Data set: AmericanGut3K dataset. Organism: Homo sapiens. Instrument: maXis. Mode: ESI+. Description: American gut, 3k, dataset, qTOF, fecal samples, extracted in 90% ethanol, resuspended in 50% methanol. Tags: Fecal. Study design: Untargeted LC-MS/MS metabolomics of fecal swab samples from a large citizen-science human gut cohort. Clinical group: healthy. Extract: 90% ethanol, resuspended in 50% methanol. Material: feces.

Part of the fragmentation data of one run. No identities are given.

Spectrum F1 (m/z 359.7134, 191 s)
dominant (>60%): 89.0593; 133.0845. major (25-60%): 166.0894; 177.1112; 188.1025; 351.1988. minor (5-25%): 144.0766; 199.1248; 210.1143; 221.1375; 232.1282; 254.1418; 340.7139; 351.7004.

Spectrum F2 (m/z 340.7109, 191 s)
dominant (>60%): 89.0584; 133.0848. major (25-60%): 177.1105. minor (5-25%): 80.0536; 87.0431; 90.0613; 102.0666; 111.0716; 124.0796; 146.0928; 155.0980; 221.1368. trace (<5%): 134.0872; 199.1246.

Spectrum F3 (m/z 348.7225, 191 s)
dominant (>60%): 89.0588; 133.0846. major (25-60%): 155.0981; 177.1110. minor (5-25%): 80.0532; 102.0666; 124.0797; 134.0883; 146.0937; 166.0876; 199.1254; 221.1369; 243.1513; 340.2074.

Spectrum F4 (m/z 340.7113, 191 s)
dominant (>60%): 89.0588; 133.0849. major (25-60%): 155.0982; 177.1109. minor (5-25%): 80.0545; 87.0425; 102.0665; 111.0720; 124.0800; 146.0932; 199.1255; 221.1385. trace (<5%): 134.0867; 168.1065.

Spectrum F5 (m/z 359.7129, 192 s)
dominant (>60%): 89.0585; 133.0855. major (25-60%): 144.0762; 166.0890; 177.1118; 188.1024; 210.1143; 351.2003. minor (5-25%): 90.0626; 221.1419; 232.1317; 254.1418; 340.7079; 351.7046.

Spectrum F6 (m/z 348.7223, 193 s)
dominant (>60%): 89.0594; 133.0847. major (25-60%): 155.0981; 177.1114; 199.1250. minor (5-25%): 80.0551; 87.0412; 102.0662; 103.0376; 124.0797; 188.1029; 221.1355; 243.1552; 340.2100.

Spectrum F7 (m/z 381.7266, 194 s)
dominant (>60%): 89.0584; 133.0848. major (25-60%): 166.0899; 177.1099; 188.1020; 373.2130. minor (5-25%): 124.0790; 144.0766; 155.0980; 210.1153; 221.1376; 232.1291; 362.2179; 362.7252.

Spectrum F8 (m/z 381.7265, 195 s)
dominant (>60%): 89.0584; 133.0850. major (25-60%): 166.0898; 177.1112; 188.1019; 373.2147. minor (5-25%): 102.0665; 144.0762; 210.1166; 221.1367; 232.1283; 362.2243; 362.7246; 373.7179.

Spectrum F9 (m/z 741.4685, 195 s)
dominant (>60%): 89.0591; 133.0850; 741.4690. major (25-60%): 177.1108; 723.4387. minor (5-25%): 87.0428; 134.0887; 175.0955; 221.1354; 724.4413. trace (<5%): 90.0618; 131.0684; 265.1628; 725.4465.

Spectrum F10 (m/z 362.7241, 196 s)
dominant (>60%): 89.0588; 133.0845. major (25-60%): 102.0673; 155.0991; 177.1117. minor (5-25%): 80.0536; 87.0426; 90.0614; 124.0798; 134.0888; 199.1231; 221.1376; 265.1616. trace (<5%): 131.0683.

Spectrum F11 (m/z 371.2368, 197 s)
dominant (>60%): 89.0587; 133.0846. major (25-60%): 177.1110. minor (5-25%): 102.0670; 103.0372; 124.0798; 146.0919; 155.0973; 166.0894; 188.1016; 199.1253; 221.1378; 265.1616; 362.2230.

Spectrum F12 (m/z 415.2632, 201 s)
dominant (>60%): 89.0591; 133.0849. major (25-60%): 177.1115. minor (5-25%): 80.0544; 87.0426; 102.0677; 124.0807; 155.0989; 166.0873; 199.1245; 221.1378; 243.1510; 406.2496; 413.2047.

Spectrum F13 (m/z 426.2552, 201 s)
dominant (>60%): 89.0586; 133.0850. major (25-60%): 166.0901; 177.1105; 188.1031; 232.1295; 406.7520; 417.2392; 417.7426. minor (5-25%): 144.0763; 210.1163; 221.1371; 254.1406; 276.1565.

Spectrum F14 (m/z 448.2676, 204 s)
dominant (>60%): 89.0584; 133.0857; 439.2526. major (25-60%): 166.0897; 177.1107; 188.1008; 232.1295; 439.7531. minor (5-25%): 134.0869; 144.0756; 199.1232; 210.1163; 254.1401; 428.7620.

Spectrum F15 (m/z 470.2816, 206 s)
dominant (>60%): 89.0591; 133.0840. major (25-60%): 177.1108; 461.2657. minor (5-25%): 90.0639; 166.0900; 210.1157; 221.1367; 254.1439; 450.2784; 450.7776; 458.7904; 459.2863; 461.7664.

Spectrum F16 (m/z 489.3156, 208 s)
dominant (>60%): 89.0582; 133.0843. major (25-60%): 177.1101; 221.1384; 472.2924; 480.8005; 481.3058; 483.2808. minor (5-25%): 166.0889; 188.1043; 254.1461; 265.1660; 309.1897; 483.7831.

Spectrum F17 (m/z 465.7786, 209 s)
dominant (>60%): 89.0583; 133.0839; 177.1114. major (25-60%): 102.0679; 103.0368; 199.1239; 265.1637. minor (5-25%): 87.0428; 124.0794; 221.1408; 243.1501; 450.2754; 450.7701; 458.7851.

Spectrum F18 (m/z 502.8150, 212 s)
dominant (>60%): 89.0588; 133.0852; 177.1107. major (25-60%): 221.1373. minor (5-25%): 87.0426; 102.0681; 103.0377; 155.0966; 166.0890; 199.1242; 243.1505; 494.3006; 494.8004; 501.2598.

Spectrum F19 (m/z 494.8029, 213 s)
dominant (>60%): 89.0585; 133.0856; 177.1107. minor (5-25%): 80.0549; 87.0419; 102.0659; 103.0360; 124.0806; 134.0850; 155.0939; 168.1060; 178.1171; 199.1220; 221.1341.

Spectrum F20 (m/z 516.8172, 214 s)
dominant (>60%): 89.0583; 133.0853; 177.1105. major (25-60%): 199.1224. minor (5-25%): 87.0445; 102.0667; 124.0809; 134.0883; 155.0994; 175.0962; 178.1189; 221.1383; 243.1500; 265.1620.

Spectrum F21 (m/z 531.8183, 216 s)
dominant (>60%): 89.0601; 133.0843. major (25-60%): 87.0454; 103.0374; 177.1115; 221.1388; 524.8345. minor (5-25%): 80.0556; 90.0609; 147.0631; 188.0999; 199.1270; 230.1494; 516.3143.

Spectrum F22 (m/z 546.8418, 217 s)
dominant (>60%): 89.0582; 133.0857; 177.1121. major (25-60%): 221.1371. minor (5-25%): 87.0430; 103.0367; 188.1065; 199.1247; 243.1511; 265.1618; 538.3234; 538.8243; 545.2874; 546.8369.

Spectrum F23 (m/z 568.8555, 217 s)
dominant (>60%): 89.0582; 133.0850; 177.1108. major (25-60%): 87.0438; 221.1378; 567.2996. minor (5-25%): 131.0678; 134.0905; 144.0765; 199.1228; 243.1529; 254.1434; 265.1630; 295.6914.

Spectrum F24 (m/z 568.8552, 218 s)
dominant (>60%): 89.0587; 133.0848; 177.1114. major (25-60%): 221.1394. minor (5-25%): 87.0426; 124.0788; 188.1028; 199.1254; 243.1511; 265.1652; 560.3454; 560.8467; 567.3011; 568.8487.

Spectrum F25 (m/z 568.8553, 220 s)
dominant (>60%): 89.0583; 133.0845. major (25-60%): 177.1106; 221.1362. minor (5-25%): 87.0427; 102.0670; 103.0383; 124.0797; 131.0717; 199.1263; 243.1475; 265.1658; 295.6884; 568.8579.

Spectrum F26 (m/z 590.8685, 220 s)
dominant (>60%): 89.0589; 133.0855. major (25-60%): 177.1112; 221.1378. minor (5-25%): 87.0428; 124.0812; 155.0963; 199.1252; 232.1268; 243.1546; 265.1638; 582.3477; 589.3190; 590.8630.

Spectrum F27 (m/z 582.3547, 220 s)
dominant (>60%): 89.0584; 133.0853. major (25-60%): 155.0979; 177.1107. minor (5-25%): 87.0421; 103.0366; 124.0797; 199.1242; 221.1381; 243.1497; 265.1696; 575.8429; 579.8439; 580.3528.

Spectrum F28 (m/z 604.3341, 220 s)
dominant (>60%): 133.0853; 601.8632; 602.3661; 604.3384. major (25-60%): 89.0582; 177.1117; 593.3477. minor (5-25%): 144.0744; 188.1028; 199.1244; 210.1167; 593.8442; 594.3511; 601.3229.

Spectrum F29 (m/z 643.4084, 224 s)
dominant (>60%): 89.0592; 133.0848. major (25-60%): 177.1101; 634.8939; 635.3948; 643.4122. minor (5-25%): 87.0426; 144.0777; 221.1372; 265.1666; 295.6926; 635.8965; 637.3788; 637.8723.

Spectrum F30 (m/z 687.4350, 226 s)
dominant (>60%): 89.0584; 133.0856; 687.4359. major (25-60%): 177.1118; 678.9223; 679.4279; 679.9299. minor (5-25%): 87.0402; 146.0934; 155.1027; 166.0919; 175.0947; 221.1360; 681.9166.

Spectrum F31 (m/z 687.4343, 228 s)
dominant (>60%): 89.0584; 133.0846. major (25-60%): 177.1141; 678.9178. minor (5-25%): 87.0417; 102.0695; 155.0997; 166.0894; 175.0936; 254.1468; 670.4103; 679.4163; 679.9178; 685.3488.

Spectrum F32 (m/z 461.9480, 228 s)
dominant (>60%): 89.0579; 133.0844. major (25-60%): 124.0810; 146.0923; 155.0977; 177.1128. minor (5-25%): 80.0549; 87.0417; 102.0670; 103.0361; 168.1031; 199.1247; 221.1360; 265.1622.

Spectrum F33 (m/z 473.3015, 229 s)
dominant (>60%): 89.0586; 133.0848. major (25-60%): 124.0802; 177.1128; 215.1271; 221.1385. minor (5-25%): 87.0423; 102.0672; 155.0984; 166.0893; 188.1048; 232.1278; 243.1485; 453.2644.

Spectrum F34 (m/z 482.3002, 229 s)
dominant (>60%): 89.0580; 133.0850; 177.1105. major (25-60%): 144.0770; 155.0979; 166.0891; 221.1356. minor (5-25%): 87.0420; 102.0672; 124.0798; 188.1014; 199.1238; 210.1152; 243.1493.

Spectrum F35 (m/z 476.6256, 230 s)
dominant (>60%): 89.0579; 133.0852; 177.1107. major (25-60%): 102.0674; 124.0807; 155.0982; 221.1392. minor (5-25%): 80.0538; 87.0419; 134.0890; 146.0949; 168.1069; 188.1032; 199.1205.

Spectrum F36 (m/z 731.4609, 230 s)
dominant (>60%): 731.4614. major (25-60%): 89.0582; 133.0853. minor (5-25%): 113.0578; 144.0745; 155.0989; 166.0872; 177.1121; 188.1017; 199.1173; 221.1329; 722.9445; 723.4534; 725.4385.

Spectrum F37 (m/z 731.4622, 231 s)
dominant (>60%): 89.0601; 133.0844; 731.4564. major (25-60%): 177.1141. minor (5-25%): 80.0536; 87.0460; 130.0603; 166.0924; 221.1385; 295.6934; 722.9543; 723.4541; 723.9553; 725.4217.

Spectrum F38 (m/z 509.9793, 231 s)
dominant (>60%): 89.0588; 133.0851. major (25-60%): 177.1107; 199.1248. minor (5-25%): 102.0661; 144.0766; 146.0948; 166.0881; 188.1035; 210.1187; 215.1268; 221.1381; 232.1314; 276.1524.

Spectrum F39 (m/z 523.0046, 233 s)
dominant (>60%): 89.0589; 133.0847; 177.1118. major (25-60%): 102.0673; 155.0989; 221.1371. minor (5-25%): 80.0535; 87.0451; 124.0811; 146.0930; 166.0895; 199.1262; 243.1508; 520.2776.

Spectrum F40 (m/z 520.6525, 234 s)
dominant (>60%): 89.0584; 133.0845. major (25-60%): 124.0791; 155.0992; 177.1108; 221.1374. minor (5-25%): 80.0542; 87.0425; 102.0674; 117.0880; 146.0935; 199.1235; 265.1629; 309.1964.

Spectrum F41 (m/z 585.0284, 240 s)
dominant (>60%): 89.0583; 133.0838; 177.1110. major (25-60%): 87.0436; 102.0669; 144.0779; 155.0981. minor (5-25%): 103.0355; 131.0691; 152.1266; 178.1161; 188.1074; 221.1372; 265.1635.

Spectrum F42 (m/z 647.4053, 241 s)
dominant (>60%): 215.1260. major (25-60%): 647.4022. minor (5-25%): 89.0578; 133.0855; 177.1085; 197.1158; 216.1294; 259.1533; 303.1751; 347.2079; 611.3665; 629.3730; 630.3843; 644.0164.

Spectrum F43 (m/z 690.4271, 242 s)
dominant (>60%): 215.1265; 690.4260. minor (5-25%): 89.0584; 133.0844; 177.1099; 216.1299; 241.1450; 259.1543; 303.1785; 347.2030; 655.3990; 673.4016; 674.4086. trace (<5%): 134.0887.

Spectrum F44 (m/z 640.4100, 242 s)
dominant (>60%): 133.0857. major (25-60%): 89.0585; 124.0799; 177.1112. minor (5-25%): 80.0399; 80.0547; 102.0671; 111.0721; 166.0916; 199.1224; 221.1379; 634.7283; 635.3884; 636.3767.

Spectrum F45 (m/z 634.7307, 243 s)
dominant (>60%): 89.0577; 133.0838. major (25-60%): 87.0435; 124.0810; 155.0998; 177.1106; 221.1393; 243.1486. minor (5-25%): 80.0535; 102.0694; 117.0856; 276.1527; 317.7095; 631.3281.

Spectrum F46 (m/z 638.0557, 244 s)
dominant (>60%): 133.0854. major (25-60%): 89.0577; 177.1126. minor (5-25%): 80.0537; 102.0668; 117.0897; 131.0700; 199.1327; 221.1362; 359.0045; 395.2327; 441.2715; 634.0171; 634.9996.

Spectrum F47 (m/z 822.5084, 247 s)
dominant (>60%): 822.5109. major (25-60%): 215.1277. minor (5-25%): 133.0849; 177.1097; 189.1133; 197.1093; 216.1289; 241.1371; 247.1550; 303.1769; 347.2068; 487.1431; 722.8753; 787.4777.

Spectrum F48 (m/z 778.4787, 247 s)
dominant (>60%): 215.1278; 778.4846. minor (5-25%): 133.0881; 216.1279; 241.1420; 325.1995; 494.3182; 582.8513; 662.2246; 702.3515; 705.9009; 743.4374; 761.4650; 763.9130.

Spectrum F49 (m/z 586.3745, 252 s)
dominant (>60%): 177.1109; 199.1319; 200.1370; 586.3801. major (25-60%): 89.0581; 124.0798; 133.0854; 188.1001. minor (5-25%): 80.0544; 168.1021; 221.1375; 243.1512; 265.1599; 551.3295.

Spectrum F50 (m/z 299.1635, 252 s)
dominant (>60%): 121.0644; 299.1656. major (25-60%): 97.0628; 135.0791; 257.1562; 281.1548. minor (5-25%): 95.0803; 117.0683; 123.0787; 133.0594; 149.0949; 159.0793; 163.0817; 173.0903.

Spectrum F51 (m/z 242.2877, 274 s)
dominant (>60%): 142.1609; 186.2190. major (25-60%): 121.1077; 199.1584. minor (5-25%): 99.0792; 113.0583; 125.9660; 143.1636; 184.2022; 193.1237; 223.1659.

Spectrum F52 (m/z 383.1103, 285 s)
dominant (>60%): 381.1885. minor (5-25%): 121.1003; 261.1508; 262.1476; 321.1669. trace (<5%): 81.0717; 97.0659; 171.1357; 213.1273; 323.1501; 324.1567; 341.1062; 381.3051; 383.1081.

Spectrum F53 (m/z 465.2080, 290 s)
dominant (>60%): 465.2124. minor (5-25%): 95.0542; 129.0649; 131.0879; 147.1149; 203.1449; 240.0940; 285.1592; 286.1564; 325.2055; 348.1829; 373.2233; 395.1417; 405.1913.

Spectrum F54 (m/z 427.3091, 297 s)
dominant (>60%): 171.1371. minor (5-25%): 172.1400; 409.2781. trace (<5%): 89.0587; 133.0856; 410.2801; 427.3082.

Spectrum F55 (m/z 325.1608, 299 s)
dominant (>60%): 325.1590. minor (5-25%): 81.0678; 133.0871; 205.1178; 265.1410; 266.1429; 323.1825. trace (<5%): 85.0637; 119.0846; 139.1131; 183.1415; 207.1070; 210.1223; 323.2560.

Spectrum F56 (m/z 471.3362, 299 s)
dominant (>60%): 171.1367. minor (5-25%): 172.1403; 453.3060; 454.3099. trace (<5%): 89.0588; 133.0847; 471.3336.

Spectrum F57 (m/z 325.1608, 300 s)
dominant (>60%): 325.1638. minor (5-25%): 83.0139; 123.1156; 141.1344; 265.1375; 323.1883. trace (<5%): 116.9933; 125.1271; 133.1026; 163.1508; 173.1503; 187.1644; 203.1430; 227.1639.

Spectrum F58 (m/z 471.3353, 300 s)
dominant (>60%): 171.1370. minor (5-25%): 172.1412; 453.3057. trace (<5%): 89.0589; 133.0844; 454.3085; 471.3342.

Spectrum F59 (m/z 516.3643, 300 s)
dominant (>60%): 171.1369. minor (5-25%): 172.1399; 497.3327; 514.3577. trace (<5%): 89.0587; 133.0844; 177.1118; 498.3347.

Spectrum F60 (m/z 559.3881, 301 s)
dominant (>60%): 171.1369. minor (5-25%): 89.0587; 133.0852; 172.1407; 541.3574; 542.3617; 559.3890. trace (<5%): 177.1110.

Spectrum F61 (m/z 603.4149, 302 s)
dominant (>60%): 171.1368. minor (5-25%): 89.0585; 133.0842; 172.1406; 585.3842; 586.3856; 603.4137. trace (<5%): 303.2148.

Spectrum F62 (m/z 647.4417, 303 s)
dominant (>60%): 171.1370. minor (5-25%): 89.0584; 133.0853; 172.1398; 629.4092; 647.4409. trace (<5%): 177.1116; 630.4103.

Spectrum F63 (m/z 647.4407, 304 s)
dominant (>60%): 171.1369. major (25-60%): 647.4404. minor (5-25%): 89.0590; 133.0841; 172.1402; 629.4114; 630.4105. trace (<5%): 177.1122.

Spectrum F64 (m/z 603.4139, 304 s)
dominant (>60%): 171.1369. minor (5-25%): 89.0588; 133.0848; 172.1407; 585.3852; 603.4144. trace (<5%): 177.1105; 586.3895.

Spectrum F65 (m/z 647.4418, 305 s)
dominant (>60%): 171.1369. minor (5-25%): 89.0589; 133.0848; 172.1402; 629.4111; 647.4402. trace (<5%): 177.1107; 630.4113.

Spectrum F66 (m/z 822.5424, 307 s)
dominant (>60%): 171.1367; 822.5455. minor (5-25%): 89.0581; 133.0834; 172.1414; 215.1607. trace (<5%): 171.0941; 173.1401; 175.0935; 338.1942; 805.5151; 806.5121.

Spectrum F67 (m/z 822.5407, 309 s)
dominant (>60%): 171.1373. major (25-60%): 822.5414. minor (5-25%): 89.0600; 133.0824; 172.1427; 175.0915; 177.1075. trace (<5%): 280.1853; 352.6728; 614.8821; 693.4553; 792.4128; 805.5245; 819.3417.

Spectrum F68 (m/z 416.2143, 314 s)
dominant (>60%): 119.0844. minor (5-25%): 120.0867; 135.0789. trace (<5%): 91.0521; 107.0839; 136.0796; 203.1479; 337.1069; 373.1299; 389.2014; 391.1465; 414.1664.

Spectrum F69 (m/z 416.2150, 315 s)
dominant (>60%): 119.0844. minor (5-25%): 135.0793. trace (<5%): 117.0670; 120.0880; 129.0533; 136.0834; 221.1503; 341.1987; 373.1269.

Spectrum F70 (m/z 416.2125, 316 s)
dominant (>60%): 119.0852. major (25-60%): 135.0780. minor (5-25%): 120.0880; 355.1231. trace (<5%): 99.0766; 109.0676; 129.0515; 131.0873; 147.0585; 192.1426; 236.1942; 310.8085; 341.1920; 412.1932.

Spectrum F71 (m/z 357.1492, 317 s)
dominant (>60%): 314.1844. major (25-60%): 190.1333; 326.0148. minor (5-25%): 147.1217; 160.1177; 166.0630; 173.1384; 177.0907; 210.0715; 213.0456; 223.0528; 247.2021; 332.2109; 333.1991.

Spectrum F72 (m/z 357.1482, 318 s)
dominant (>60%): 357.1472. major (25-60%): 332.2006. minor (5-25%): 81.0710; 109.0960; 133.0915; 149.0967; 218.1713; 218.2023; 247.1384; 247.9324; 251.0891; 313.1625; 315.1821; 315.2127.

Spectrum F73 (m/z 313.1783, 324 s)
dominant (>60%): 91.0541; 95.0841; 105.0662; 152.0850; 185.0304; 203.0348. major (25-60%): 81.0740; 88.8704; 103.0513; 115.9543; 142.9563; 173.1163; 237.0974; 295.1726.

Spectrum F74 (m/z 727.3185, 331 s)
dominant (>60%): 725.3380; 727.3187. major (25-60%): 225.1573. minor (5-25%): 199.1310; 226.1721; 425.2465; 547.2645; 605.3129; 606.2890; 607.2627; 665.3154; 666.3165; 667.2874; 667.3240.

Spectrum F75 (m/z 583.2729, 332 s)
dominant (>60%): 581.2941; 583.2766. minor (5-25%): 101.0571; 133.0846; 157.0993; 171.1378; 343.1876; 401.2292; 403.2130; 521.2713; 523.2517; 524.2539. trace (<5%): 461.2555; 463.2355.

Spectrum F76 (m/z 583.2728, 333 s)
dominant (>60%): 581.2915; 583.2771. minor (5-25%): 95.0817; 133.0977; 171.1364; 201.1629; 401.2303; 403.2069; 461.2537; 521.2713; 523.2541; 524.2883. trace (<5%): 102.0706; 463.2214.

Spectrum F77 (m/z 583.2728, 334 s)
dominant (>60%): 581.2939; 583.2759. major (25-60%): 521.2719; 523.2557. minor (5-25%): 119.0844; 171.1363; 201.1613; 343.1843; 403.2101; 404.2231; 461.2580; 463.2308; 522.2632; 524.2568.

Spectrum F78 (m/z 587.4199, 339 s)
dominant (>60%): 199.1684. minor (5-25%): 89.0591; 200.1721; 569.3892; 587.4203. trace (<5%): 133.0854; 570.3941.

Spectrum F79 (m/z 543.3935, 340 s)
dominant (>60%): 199.1685. minor (5-25%): 200.1720; 525.3631; 543.3937. trace (<5%): 89.0597; 133.0854; 526.3658.

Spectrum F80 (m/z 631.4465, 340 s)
dominant (>60%): 199.1684. minor (5-25%): 89.0586; 133.0853; 200.1719; 613.4155; 631.4460. trace (<5%): 177.1114; 614.4215.

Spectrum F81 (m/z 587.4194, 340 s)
dominant (>60%): 199.1684. minor (5-25%): 133.0852; 200.1712; 569.3893; 570.3922; 587.4196. trace (<5%): 89.0590; 177.1112.

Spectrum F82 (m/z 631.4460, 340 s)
dominant (>60%): 199.1685. minor (5-25%): 133.0844; 200.1721; 613.4162; 631.4452. trace (<5%): 89.0592; 177.1099; 614.4191.

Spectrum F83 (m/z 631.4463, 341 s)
dominant (>60%): 199.1683. minor (5-25%): 89.0591; 133.0844; 200.1722; 613.4164; 631.4474. trace (<5%): 177.1119; 614.4212.

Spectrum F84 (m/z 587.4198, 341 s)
dominant (>60%): 199.1685. minor (5-25%): 200.1720; 569.3896; 587.4200. trace (<5%): 89.0592; 133.0851; 177.1117; 570.3940.

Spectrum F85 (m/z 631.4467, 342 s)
dominant (>60%): 199.1683. minor (5-25%): 200.1718; 613.4174; 631.4462. trace (<5%): 89.0586; 133.0849; 177.1122; 614.4169.

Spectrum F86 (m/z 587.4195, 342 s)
dominant (>60%): 199.1682. minor (5-25%): 200.1725; 569.3892; 570.3919; 587.4213. trace (<5%): 89.0588; 133.0846; 177.1107.

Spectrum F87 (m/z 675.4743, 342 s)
dominant (>60%): 199.1680. minor (5-25%): 89.0591; 133.0850; 200.1715; 657.4454; 675.4731. trace (<5%): 177.1103; 658.4428.

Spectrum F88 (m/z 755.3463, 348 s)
dominant (>60%): 695.3298; 753.3625; 755.3517. minor (5-25%): 157.1013; 171.1142; 183.1147; 513.2855; 573.3020; 576.2881; 693.3409; 694.3599; 696.3354; 752.3752; 753.4976.

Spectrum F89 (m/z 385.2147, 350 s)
dominant (>60%): 385.2195. minor (5-25%): 81.0699; 133.0911; 199.1239; 223.1201; 326.1452; 342.2327; 343.1770; 358.1825. trace (<5%): 84.0101; 175.1467; 224.2015; 245.1203; 251.1257.

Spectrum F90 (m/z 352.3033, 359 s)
dominant (>60%): 195.1201; 335.2776. major (25-60%): 89.0582; 133.0857. minor (5-25%): 85.0999; 107.0714; 177.1094; 336.2776; 337.2924. trace (<5%): 99.1119; 147.1142; 196.1233; 197.1313; 229.2112.

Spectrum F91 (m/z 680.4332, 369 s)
dominant (>60%): 89.0584; 133.0850. major (25-60%): 124.0790; 144.0777; 177.1127; 677.4180; 678.4424; 680.4370. minor (5-25%): 121.0648; 221.1363; 451.2301; 674.4214; 675.0972; 678.7838.
